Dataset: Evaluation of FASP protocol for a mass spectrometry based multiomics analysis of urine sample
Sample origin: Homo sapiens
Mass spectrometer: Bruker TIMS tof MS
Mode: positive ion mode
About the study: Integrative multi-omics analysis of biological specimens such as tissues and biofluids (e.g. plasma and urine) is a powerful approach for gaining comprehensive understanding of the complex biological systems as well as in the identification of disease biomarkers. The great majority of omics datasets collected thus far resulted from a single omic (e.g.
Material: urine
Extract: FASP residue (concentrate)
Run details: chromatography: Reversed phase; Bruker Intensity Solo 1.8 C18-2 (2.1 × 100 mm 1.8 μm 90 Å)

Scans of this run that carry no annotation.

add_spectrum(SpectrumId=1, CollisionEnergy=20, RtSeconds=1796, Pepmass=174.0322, mz=[80.7086,86.9838,107.5804], intensity=[1000,1000,1000])

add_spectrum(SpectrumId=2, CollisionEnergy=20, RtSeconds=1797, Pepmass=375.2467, mz=[68.0047,103.1280,151.1465,231.0535,236.9825,375.2456], intensity=[57,57,70,57,57,1000])

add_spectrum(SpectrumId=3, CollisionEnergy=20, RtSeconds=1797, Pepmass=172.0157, mz=[48.8478,53.7085,55.9335,107.3067,137.1819], intensity=[322,322,1000,322,322])

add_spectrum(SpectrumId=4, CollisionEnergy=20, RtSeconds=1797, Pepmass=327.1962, mz=[56.9644,57.0676,146.9899,205.1070,206.9897,286.2461], intensity=[1000,200,660,980,580,180])

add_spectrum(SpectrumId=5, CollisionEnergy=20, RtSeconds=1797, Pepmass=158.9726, mz=[40.2314,41.2567,47.8837,51.5491,55.9147,56.9457,70.9565,77.3166], intensity=[123,123,123,123,123,1000,849,123])

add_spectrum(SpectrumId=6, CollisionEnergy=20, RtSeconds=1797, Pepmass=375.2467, mz=[43.0540,61.0382,135.8744,247.0707,351.9643,375.2441], intensity=[271,131,84,84,84,1000])

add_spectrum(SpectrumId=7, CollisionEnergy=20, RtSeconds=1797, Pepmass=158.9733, mz=[41.9705,45.4382,56.9418,105.8011,106.2802,107.5282,113.2882,129.7059], intensity=[41,41,1000,41,41,41,41,41])

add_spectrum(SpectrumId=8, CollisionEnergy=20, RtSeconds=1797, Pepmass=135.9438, mz=[101.8170,112.1668,114.8830,115.7539,132.0939], intensity=[1000,1000,1000,1000,1000])

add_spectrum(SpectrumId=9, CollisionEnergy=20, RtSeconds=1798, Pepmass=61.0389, mz=[43.9832,44.0619,48.8456], intensity=[1000,257,257])

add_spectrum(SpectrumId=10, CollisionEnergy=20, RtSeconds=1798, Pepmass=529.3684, mz=[126.0482,171.0461,202.0565,216.0948,239.1749,284.9180,320.9066,335.1964,403.2252,423.9304,431.8445,517.0934], intensity=[265,265,265,265,265,265,265,265,1000,265,794,265])

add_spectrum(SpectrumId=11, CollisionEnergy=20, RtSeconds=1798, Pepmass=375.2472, mz=[106.9390,179.0810,267.8625,300.3497,312.3078,335.9450,375.2470], intensity=[198,48,48,48,310,48,1000])

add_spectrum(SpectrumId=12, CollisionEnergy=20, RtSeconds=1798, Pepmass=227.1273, mz=[45.0343,53.0371,167.9601,217.1265], intensity=[1000,778,704,167])

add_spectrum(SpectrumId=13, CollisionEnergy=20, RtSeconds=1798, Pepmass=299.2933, mz=[43.0168,94.9002,138.9628,185.7805,223.9398,288.7565], intensity=[1000,138,431,138,800,138])

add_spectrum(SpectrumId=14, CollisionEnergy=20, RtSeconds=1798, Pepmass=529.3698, mz=[75.0749,80.0350,124.0428,165.0906,183.9427,195.2207,247.2016,308.1299,336.9793,385.3999,403.2262,414.7384,479.0283], intensity=[167,167,167,1000,167,167,871,167,629,167,667,167,167])

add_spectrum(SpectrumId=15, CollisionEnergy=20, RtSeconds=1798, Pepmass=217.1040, mz=[56.9429,86.9735,114.9855,119.8504,122.1508,132.9973,158.9705,187.1494], intensity=[1000,122,392,297,122,771,270,622])

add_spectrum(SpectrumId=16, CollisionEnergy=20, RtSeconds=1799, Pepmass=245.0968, mz=[41.0389,57.0685,61.0398,82.8834,85.0147,163.1456], intensity=[1000,338,662,122,122,297])

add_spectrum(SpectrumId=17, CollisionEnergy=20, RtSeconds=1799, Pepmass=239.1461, mz=[45.0353,83.0827,89.0583,110.0462,153.8600], intensity=[903,468,1000,145,145])

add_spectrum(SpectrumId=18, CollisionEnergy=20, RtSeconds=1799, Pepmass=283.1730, mz=[45.0334,53.9322,55.0537,55.2363,55.5052,57.0333,57.0691,57.0851,62.3543,80.3503,97.0994,140.9108,142.9785,256.2238], intensity=[1000,82,718,82,91,364,937,218,82,82,646,327,345,436])

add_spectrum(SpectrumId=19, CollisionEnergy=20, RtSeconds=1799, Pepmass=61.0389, mz=[59.8457], intensity=[1000])

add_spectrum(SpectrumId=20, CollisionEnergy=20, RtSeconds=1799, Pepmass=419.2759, mz=[55.0539,170.8570,172.1826,191.8273,261.2216,374.1743,419.2719], intensity=[687,134,134,134,448,134,1000])

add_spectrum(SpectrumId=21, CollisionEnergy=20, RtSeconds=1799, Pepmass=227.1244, mz=[53.0380,90.9022,116.2482,139.3999,158.3846,162.3553,177.1265], intensity=[1000,531,184,184,184,184,673])

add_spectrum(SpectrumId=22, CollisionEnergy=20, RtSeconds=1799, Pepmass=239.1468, mz=[45.0332,56.9631,154.0603,179.0580], intensity=[1000,343,336,255])

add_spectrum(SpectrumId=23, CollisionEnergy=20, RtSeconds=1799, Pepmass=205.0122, mz=[54.7735,57.7082,95.5628,96.6723,106.6727,141.3813,146.2346,187.0212,187.5284,191.0091], intensity=[265,265,265,265,265,265,265,1000,265,647])

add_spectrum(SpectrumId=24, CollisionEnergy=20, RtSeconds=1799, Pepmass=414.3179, mz=[43.0178,184.8290,277.2344,291.1016,291.2298,306.2094,306.7905,313.0770,355.2212], intensity=[911,589,161,661,1000,714,161,161,589])

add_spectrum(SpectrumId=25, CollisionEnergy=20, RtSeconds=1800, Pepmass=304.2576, mz=[60.9818,105.8690,111.0079,198.9292,199.0339,208.9241,214.9339,220.8752,275.2569], intensity=[225,225,225,1000,225,575,900,775,225])

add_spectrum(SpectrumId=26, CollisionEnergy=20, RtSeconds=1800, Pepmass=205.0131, mz=[47.0111,50.1571,55.4760,84.2382,162.5136,181.8554,184.2157,197.5599], intensity=[1000,1000,1000,1000,1000,1000,1000,1000])

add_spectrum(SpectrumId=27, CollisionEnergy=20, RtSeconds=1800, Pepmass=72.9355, mz=[55.9342], intensity=[1000])

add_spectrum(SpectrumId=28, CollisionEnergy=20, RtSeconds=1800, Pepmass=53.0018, mz=[53.0012], intensity=[1000])

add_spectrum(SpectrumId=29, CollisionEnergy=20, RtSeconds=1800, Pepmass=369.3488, mz=[45.0333,119.0841,123.1151,139.0756,148.9114,202.9691], intensity=[1000,600,840,820,180,180])

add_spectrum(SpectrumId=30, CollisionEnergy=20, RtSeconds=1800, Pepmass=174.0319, mz=[63.0065,133.1147,136.1823,160.0861], intensity=[1000,173,173,827])
